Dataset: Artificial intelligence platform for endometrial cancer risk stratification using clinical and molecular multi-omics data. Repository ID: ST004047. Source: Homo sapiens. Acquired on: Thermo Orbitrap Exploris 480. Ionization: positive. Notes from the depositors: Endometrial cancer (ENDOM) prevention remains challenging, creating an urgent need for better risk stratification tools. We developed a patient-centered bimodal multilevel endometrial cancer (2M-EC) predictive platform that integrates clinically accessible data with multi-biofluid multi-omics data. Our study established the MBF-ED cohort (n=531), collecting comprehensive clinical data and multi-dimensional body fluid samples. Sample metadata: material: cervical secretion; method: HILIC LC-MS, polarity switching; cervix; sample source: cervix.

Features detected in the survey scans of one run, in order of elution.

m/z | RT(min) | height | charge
295.129 | 5.82 | 5.2e5 | -
254.161 | 5.83 | 6.8e5 | -
281.114 | 5.83 | 4.4e5 | -
236.150 | 5.84 | 2.8e6 | 1
737.461 | 5.84 | 5.3e5 | -
340.077 | 5.84 | 4.0e5 | -
226.080 | 5.84 | 3.4e5 | -
237.091 | 5.84 | 3.2e5 | -
297.056 | 5.85 | 1.9e6 | 1
313.030 | 5.85 | 9.0e5 | -
195.123 | 5.85 | 3.4e5 | -
884.550 | 5.85 | 3.4e5 | -
571.123 | 5.85 | 3.2e5 | -
336.170 | 5.86 | 8.9e5 | -
255.608 | 5.86 | 5.3e5 | -
120.066 | 5.86 | 3.4e5 | -
457.169 | 5.87 | 1.8e6 | 1
147.076 | 5.87 | 5.1e5 | -
194.118 | 5.87 | 4.0e5 | -
148.043 | 5.88 | 3.4e6 | -
76.076 | 5.88 | 2.4e6 | -
128.071 | 5.88 | 2.4e6 | -
239.101 | 5.88 | 1.9e6 | -
144.102 | 5.88 | 1.9e6 | -
235.119 | 5.88 | 1.8e6 | -
182.093 | 5.88 | 1.7e6 | -
294.181 | 5.88 | 1.6e6 | -
114.055 | 5.88 | 1.5e6 | -
248.124 | 5.88 | 1.4e6 | -
275.074 | 5.88 | 1.4e6 | -
270.107 | 5.88 | 1.2e6 | -
170.048 | 5.88 | 1.1e6 | -
291.022 | 5.88 | 1.0e6 | -
616.177 | 5.88 | 7.7e5 | 1
83.060 | 5.88 | 7.7e5 | -
147.022 | 5.88 | 6.8e5 | -
290.129 | 5.88 | 5.5e5 | -
218.122 | 5.88 | 5.2e5 | -
542.099 | 5.88 | 5.1e5 | -
296.135 | 5.88 | 4.7e5 | -
